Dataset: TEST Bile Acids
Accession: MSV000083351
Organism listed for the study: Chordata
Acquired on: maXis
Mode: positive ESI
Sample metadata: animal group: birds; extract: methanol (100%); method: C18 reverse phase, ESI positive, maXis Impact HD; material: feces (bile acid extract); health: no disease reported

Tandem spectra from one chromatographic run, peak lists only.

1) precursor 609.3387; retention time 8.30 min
117.0918 3
137.0861 3
190.1206 3
217.1229 7
235.1287 3
236.1364 4
258.1513 11
276.1583 15
277.1615 6
294.1649 4
322.1607 10
324.1739 4
336.1793 8
364.1775 5
369.3625 2
383.1861 3
434.2861 2
495.3155 2
607.3220 3
607.4388 4
609.3391 100

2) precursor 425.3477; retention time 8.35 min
169.1026 39
171.1143 9
180.0959 9
183.1153 11
185.1314 13
187.1106 33
192.0941 13
194.1054 10
195.1170 14
199.1092 27
207.1154 48
208.1225 10
209.1330 36
211.1434 11
213.1232 9
221.1309 34
223.1470 11
225.1291 13
226.1305 15
227.1408 19
239.1425 83
241.1596 31
242.1631 11
243.1345 9
245.1530 9
253.1606 50
255.1745 18
257.1543 100
258.1596 10
263.1772 23
271.1696 27
273.1867 16
281.1866 13
285.1791 10
295.2082 26
407.3329 15

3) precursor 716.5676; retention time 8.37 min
184.0738 34
252.2673 19
253.2703 5
264.2679 100
265.2708 17
272.2570 3
282.2800 14
506.4908 8
518.4926 18
519.4927 7
520.5051 5
536.4991 13
698.5636 3

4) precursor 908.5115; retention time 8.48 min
104.1100 7
283.0202 3
283.9943 4
284.9934 4
305.9802 100
306.9831 17
307.9808 8
908.4999 18

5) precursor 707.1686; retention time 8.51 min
167.0542 5
168.0488 3
169.0532 3
184.0732 58
185.0782 6
223.0639 14
224.0629 5
225.0481 8
227.0444 5
266.2702 5
285.0129 6
287.0075 4
298.0797 3
299.0638 16
300.0641 10
301.0617 13
303.0287 4
304.0236 3
305.0177 5
343.0178 3
355.0693 13
356.0694 15
357.0657 23
358.0683 6
359.0260 13
359.0634 4
360.0296 11
361.0249 13
362.0304 3
372.1041 3
373.0929 6
374.1023 4
429.0926 4
430.0901 3
431.0865 3
707.1692 100

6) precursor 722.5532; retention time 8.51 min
124.9975 1
184.0738 18
185.0454 1
185.0773 1
203.0547 2
269.2273 1
521.5152 1
542.4824 1
560.4991 1
704.5448 1
719.4846 1
720.4763 1
722.5541 100

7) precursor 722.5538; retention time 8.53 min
184.0730 7
185.0754 1
203.0534 1
361.2650 1
542.4955 1
560.5048 1
722.5535 100

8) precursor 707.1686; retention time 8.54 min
124.9984 4
184.0731 100
185.0787 15
264.2678 8
265.2721 17
266.2731 7
707.1632 7

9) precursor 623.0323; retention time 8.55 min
204.9742 4
287.9464 4
289.9430 6
290.9265 4
291.9396 5
331.9537 12
351.9609 8
352.9464 4
353.9527 4
393.9704 23
395.9660 4
411.9841 4
413.9752 12
415.9725 14
455.9871 19
457.9832 7
475.9948 23
477.9892 40
478.9890 4
540.0063 99
541.0084 12
558.0159 30
559.0198 4
623.0319 100

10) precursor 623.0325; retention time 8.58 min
125.9919 4
269.9385 4
287.9472 5
289.9436 7
290.9302 4
291.9413 4
329.9594 5
331.9538 13
333.9459 4
349.9649 3
351.9590 9
352.9455 3
353.9537 5
373.9637 4
393.9708 21
395.9657 4
413.9776 14
415.9725 13
455.9875 20
457.9826 5
475.9935 22
477.9908 37
478.9865 5
540.0068 100
541.0115 12
558.0179 35
623.0331 92

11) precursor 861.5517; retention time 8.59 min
107.0478 4
149.0596 14
163.1120 8
219.1772 5
262.0557 5
264.2651 6
267.1231 6
283.9947 3
323.1843 4
415.1760 100
416.1826 21
471.2371 80
472.2406 20
473.2429 5
527.2997 66
528.3038 29
529.3105 4
563.2284 15
564.2338 9
581.2393 12
582.2453 5
583.3731 5
584.3670 4
619.2896 7
675.3579 9
731.4150 12
732.4164 5
787.4810 4
843.5414 3

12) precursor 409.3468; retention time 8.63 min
95.0862 6
99.0472 4
143.0798 3
155.0860 43
156.0838 5
157.0941 4
169.1026 4
170.1034 4
171.1192 10
172.0891 24
173.0968 5
181.1035 5
185.0962 3
186.1002 5
187.1118 100
188.1165 7
194.1093 7
195.1177 15
201.1264 24
202.1309 5
209.1315 28
210.1421 4
222.1373 5
223.1486 7
225.1644 5
229.1585 5
235.1432 4
237.1637 4
241.1591 21
242.1569 5
255.1685 5
264.2683 5
305.2215 3
375.3047 4
376.3105 5
377.3182 11

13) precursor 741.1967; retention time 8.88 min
149.0439 11
165.0799 4
167.0548 41
184.0723 8
221.0845 5
223.0618 3
225.0434 24
226.0418 6
227.0399 3
239.0947 30
240.0936 7
281.0499 11
285.0079 11
295.0754 4
299.0610 100
300.0627 27
301.0631 8
302.0617 4
303.0186 4
326.9728 3
341.0226 3
344.9756 15
345.9761 7
355.0701 12
356.0715 4
359.0295 46
360.0251 17
361.0274 11
415.0374 23
416.0336 8
417.0313 4
429.0850 6
430.0830 3
431.0919 4
503.1025 4

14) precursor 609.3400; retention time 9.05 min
151.1162 6
166.1610 5
195.1408 6
609.3398 100

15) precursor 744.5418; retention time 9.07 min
132.0999 7
184.0735 61
185.0724 6
186.0760 6
262.1433 5
308.1490 14
308.3053 6
309.1533 8
360.0291 8
416.2744 5
572.3801 15
603.5317 26
604.5656 8
605.5469 21
630.3959 7
632.4112 13
633.4115 7
684.5109 18
685.5188 13
686.5413 5
742.5161 13
744.5390 100

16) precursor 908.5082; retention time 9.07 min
146.9835 5
283.0188 3
305.9815 100
306.9790 15
307.9881 6
908.5065 15

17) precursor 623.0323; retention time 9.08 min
125.9913 4
289.9432 7
291.9384 4
331.9532 10
351.9615 8
393.9710 20
395.9657 4
413.9775 14
415.9730 11
455.9883 19
457.9857 5
475.9928 18
477.9891 37
478.9901 4
540.0072 98
541.0096 10
558.0168 30
559.0198 4
623.0320 100

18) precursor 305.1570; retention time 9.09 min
106.0648 5
161.1025 6
213.2404 5
305.1554 100

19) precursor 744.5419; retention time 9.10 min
109.0686 5
149.1300 4
184.0708 31
216.1330 4
234.1461 5
244.1335 7
251.1332 5
262.1455 11
264.2744 8
266.1386 8
299.2119 4
305.1617 6
308.1439 9
308.2946 5
309.1593 9
310.1479 5
326.1561 9
350.1616 4
572.3842 8
603.5388 11
604.5518 4
605.5505 5
630.4272 4
632.4129 14
633.4142 5
684.5123 13
685.5073 7
742.5247 12
744.5395 100

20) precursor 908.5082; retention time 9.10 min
181.0455 3
260.9272 5
264.2738 5
264.9811 3
283.0221 6
285.0092 4
303.9899 4
305.9779 100
306.9806 15
307.9788 6
431.1683 4
630.6185 4
749.5178 5
905.4623 3
908.5065 23

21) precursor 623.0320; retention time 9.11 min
269.9394 4
287.9485 4
289.9434 6
290.9261 4
331.9557 9
333.9489 4
351.9599 7
353.9576 5
373.9638 5
393.9710 17
395.9658 4
413.9770 13
415.9729 13
455.9881 18
457.9864 5
475.9950 19
477.9883 37
478.9842 6
540.0068 99
541.0094 13
558.0165 35
623.0320 100

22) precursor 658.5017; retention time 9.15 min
163.1548 3
321.1082 2
416.2431 5
432.2515 2
434.2570 3
435.2565 4
544.3611 6
545.3664 3
546.3738 31
547.3692 9
601.4668 2
656.4952 8
658.5034 100

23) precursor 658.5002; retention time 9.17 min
134.0693 3
175.1364 3
187.0057 3
237.1469 2
259.1131 3
322.1255 3
339.2936 2
434.2511 14
435.2447 2
446.2691 3
546.3780 20
547.3827 12
655.9601 3
658.4980 100

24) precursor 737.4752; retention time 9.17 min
95.0870 4
99.0468 3
99.0813 4
173.1114 3
184.0740 18
185.0781 5
265.0733 4
302.2191 4
307.2706 3
345.1801 4
391.2725 4
392.2862 5
575.4291 10
576.4411 4
676.4042 3
733.6212 3
735.5063 9
737.4765 100

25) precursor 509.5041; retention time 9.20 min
226.2185 7
253.2631 15
254.2482 100
255.2498 19
256.2675 4
271.2773 11
281.2941 13
282.2800 82
283.2834 18
284.2855 4
299.3070 9
310.3124 7
311.3220 3
509.5058 4

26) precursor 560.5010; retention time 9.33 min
255.1749 3
560.5010 100

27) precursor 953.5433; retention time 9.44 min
107.0512 9
149.0586 11
163.1120 20
205.1216 7
267.1299 3
415.1809 15
416.1738 3
471.2364 9
527.3005 3
563.2298 100
564.2312 35
565.2362 9
569.3152 4
619.2884 66
620.2929 20
621.2901 7
675.3550 50
676.3538 18
677.3640 5
711.2814 7
729.3033 8
731.4155 36
732.4235 15
733.4139 9
767.3436 6

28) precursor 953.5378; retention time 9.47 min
107.0503 6
149.0576 9
163.1122 23
164.1142 6
184.0716 9
187.0771 3
205.1213 6
215.1449 4
415.1743 21
416.1767 4
457.1809 3
471.2404 5
472.2307 5
472.2658 4
527.3010 3
563.2277 100
564.2255 43
565.2371 7
569.3157 3
619.2921 53
620.2921 20
621.3112 9
675.3514 50
676.3494 20
711.2806 6
712.2897 8
731.4164 35
732.4130 14
767.3425 3
785.3635 7
824.3928 3

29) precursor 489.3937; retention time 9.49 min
123.0226 6
123.0444 6
139.0363 14
163.0744 29
164.0770 10
165.0573 20
165.0862 6
177.0526 6
177.0903 69
178.0950 9
179.1071 20
180.1097 6
181.0591 5
182.0597 8
191.1087 17
192.1161 17
193.1211 5
195.0645 5
195.1015 100
196.1050 10
205.0848 37
219.1013 7
221.1072 6
223.0927 10
237.1130 15
238.1252 8
475.3762 15
476.3773 8
487.3704 13

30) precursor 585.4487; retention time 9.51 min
177.0866 4
177.1268 5
178.0944 5
203.0625 3
214.0867 4
257.1516 34
310.3097 3
371.9737 3
393.9639 4
443.3154 4
453.2964 4
471.3244 4
473.3313 6
483.3847 7
510.3660 3
511.3772 100
512.3784 40
513.3848 5
529.3901 5
541.4559 12
542.4625 7
553.4268 5
554.4307 4
558.0147 13
559.0444 4
567.4368 6
568.4377 9
585.4533 18

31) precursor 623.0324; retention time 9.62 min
287.9484 5
289.9440 6
290.9288 4
291.9371 4
331.9543 12
333.9483 4
351.9602 9
353.9544 5
393.9703 20
395.9673 5
413.9774 15
415.9731 15
455.9869 19
457.9826 7
475.9958 21
477.9900 34
478.9851 5
540.0065 94
541.0091 12
558.0165 32
559.0209 4
623.0322 100

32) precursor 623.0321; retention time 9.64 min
287.9453 4
289.9435 6
331.9530 12
333.9504 3
351.9592 9
353.9581 5
373.9656 4
393.9703 20
395.9653 5
413.9776 14
415.9746 13
455.9878 21
457.9860 6
475.9950 22
477.9899 36
478.9868 4
540.0060 100
541.0092 12
558.0162 30
559.0176 4
623.0322 88

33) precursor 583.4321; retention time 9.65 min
187.0730 35
188.0769 9
205.0866 5
283.1755 5
297.2846 5
339.1551 4
389.0111 5
391.9918 4
483.3469 38
484.3443 15
498.3658 43
499.3713 11
535.5355 5
541.4958 4
555.4369 11
556.4361 6
558.0228 11
565.4037 4
581.3691 5
583.4333 100

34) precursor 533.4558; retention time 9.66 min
149.0224 18
163.0716 4
219.1769 4
248.1349 5
249.1425 7
252.2303 5
263.1622 99
264.1637 7
280.2661 12
281.1772 11
282.2776 24
299.2979 5
307.1078 6
346.1421 5
361.2893 4
363.1763 5
531.3875 9
533.4555 100

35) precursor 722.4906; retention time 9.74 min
439.2022 16
440.2053 4
495.2655 76
496.2685 26
497.2732 4
551.3279 100
552.3304 30
553.3334 6
607.3915 66
608.3925 29
609.3926 5
663.4502 39
664.4583 14
665.4589 3
685.4348 33

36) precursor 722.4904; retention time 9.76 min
439.2029 17
440.2079 5
495.2658 94
496.2694 29
497.2719 5
551.3283 100
552.3322 35
553.3345 7
607.3909 79
608.3942 33
609.3969 6
663.4536 44
664.4587 18
665.4625 4
685.4346 29

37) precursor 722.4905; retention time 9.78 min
439.2024 17
440.2075 5
495.2649 91
496.2683 29
497.2703 5
551.3275 100
552.3311 34
553.3364 6
607.3899 77
608.3937 32
609.3956 6
663.4532 41
664.4564 17
665.4588 4
685.4357 30

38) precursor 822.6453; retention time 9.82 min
184.0746 22
234.0421 1
247.2401 2
252.2697 3
264.2683 17
266.2840 2
282.2805 3
283.2573 1
394.3528 2
484.3224 2
628.5998 6
630.6230 2
646.6237 3
822.6417 100

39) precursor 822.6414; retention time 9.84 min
117.9632 3
162.0981 3
184.0744 26
185.0721 4
186.0772 2
194.1969 3
209.0789 3
217.1124 3
252.2664 6
264.2683 21
266.2836 5
272.9748 3
310.3117 3
509.3400 2
549.5042 3
616.6171 3
628.6006 6
646.6108 5
820.5955 6
822.6445 100

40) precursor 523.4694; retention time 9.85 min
117.0948 5
124.0821 5
137.0249 5
137.1358 5
156.1069 6
184.0843 6
335.1810 6
521.3354 5
523.4689 100
